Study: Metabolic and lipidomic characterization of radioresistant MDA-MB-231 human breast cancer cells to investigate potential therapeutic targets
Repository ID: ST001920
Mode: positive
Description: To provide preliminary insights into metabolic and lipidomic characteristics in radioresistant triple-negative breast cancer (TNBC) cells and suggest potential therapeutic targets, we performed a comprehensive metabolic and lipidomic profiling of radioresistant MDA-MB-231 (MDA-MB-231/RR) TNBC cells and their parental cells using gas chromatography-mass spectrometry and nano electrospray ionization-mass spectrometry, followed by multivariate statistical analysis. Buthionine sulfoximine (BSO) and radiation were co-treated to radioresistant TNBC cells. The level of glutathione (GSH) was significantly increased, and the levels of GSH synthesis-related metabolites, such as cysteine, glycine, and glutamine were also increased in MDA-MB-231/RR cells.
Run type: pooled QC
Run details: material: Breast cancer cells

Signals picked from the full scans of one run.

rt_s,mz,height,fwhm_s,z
81,776.9,1.8e4,2,-
81,626.0,1.8e4,1,-
82,776.3,3.4e4,2,-
82,625.1,2.4e4,6,-
82,703.5,2.6e4,4,-
82,1032.7,1.8e4,4,-
82,758.0,2.5e4,5,-
82,504.6,2.0e4,2,-
82,944.0,1.9e4,5,-
82,1013.9,3.7e4,4,1
82,1035.6,2.9e4,3,-
82,795.6,2.6e4,6,-
82,810.8,2.2e4,3,-
82,835.1,2.1e4,7,-
82,579.3,2.9e4,4,-
82,820.9,2.6e4,3,-
82,720.0,2.6e4,2,-
82,733.5,2.5e4,1,-
82,774.4,2.4e4,7,-
82,629.0,2.3e4,7,-
82,836.0,2.1e4,3,-
82,830.6,2.0e4,9,-
82,1041.7,2.0e4,2,-
82,632.1,1.9e4,1,-
82,644.0,1.9e4,1,-
82,1039.2,1.9e4,4,-
82,1037.6,1.9e4,1,-
82,763.1,1.9e4,2,-
82,746.5,3.6e4,6,-
82,774.8,2.7e4,14,-
82,783.6,2.4e4,6,-
82,748.4,2.4e4,4,-
82,735.5,2.3e4,3,-
82,776.3,2.2e4,10,-
82,1168.4,2.0e4,7,-
82,508.5,2.0e4,1,-
82,808.9,1.9e4,3,-
82,986.7,1.9e4,3,-
82,828.3,1.8e4,3,-
82,626.8,2.7e4,12,-
82,783.6,2.7e4,13,-
82,706.5,2.6e4,3,-
82,1035.1,2.6e4,6,1
82,797.1,2.5e4,2,-
82,945.0,2.1e4,7,-
82,1042.0,2.0e4,5,1
82,1113.3,1.9e4,2,-
82,592.5,3.1e4,4,-
82,610.2,2.5e4,1,-
82,625.0,2.4e4,6,-
82,811.2,2.4e4,3,1
82,772.5,2.4e4,9,-
82,744.5,2.0e4,8,-
82,579.9,2.0e4,8,-
82,744.3,1.8e4,4,-
83,782.2,2.6e4,3,-
83,811.5,2.3e4,6,1
83,778.3,2.0e4,3,-
83,1037.7,1.9e4,2,-
83,671.1,1.9e4,5,-
83,762.5,3.7e4,4,-
83,815.5,2.5e4,4,-
83,576.1,2.5e4,2,-
83,813.6,2.2e4,7,-
83,670.6,1.8e4,1,-
83,593.1,3.2e4,8,-
83,718.4,3.1e4,4,-
83,1058.1,2.5e4,2,-
83,641.1,2.4e4,3,-
83,841.0,2.1e4,5,1
83,810.7,2.4e4,5,-
83,593.3,2.3e4,2,-
83,784.5,3.8e4,4,-
83,827.0,2.3e4,2,-
83,611.7,2.3e4,4,-
83,627.8,2.0e4,7,-
83,768.8,1.9e4,2,-
83,703.3,2.9e4,2,-
83,504.6,2.1e4,3,-
83,607.6,1.8e4,4,-
83,532.4,2.3e4,1,-
83,944.0,2.1e4,7,-
83,772.7,2.0e4,7,-
83,762.2,2.7e4,1,-
83,1037.3,2.5e4,3,-
83,986.3,2.2e4,9,-
83,944.7,2.0e4,2,-
83,984.2,1.9e4,1,-
84,784.6,3.8e4,1,-
84,734.5,3.2e4,7,-
84,592.9,2.8e4,7,-
84,598.7,2.3e4,7,-
84,795.9,2.1e4,5,-
84,564.8,2.0e4,1,-
84,624.0,2.0e4,7,-
84,791.9,1.9e4,2,-
84,894.8,1.9e4,6,-
84,590.6,1.9e4,6,-
84,818.1,3.6e4,4,-
84,720.7,3.6e4,2,-
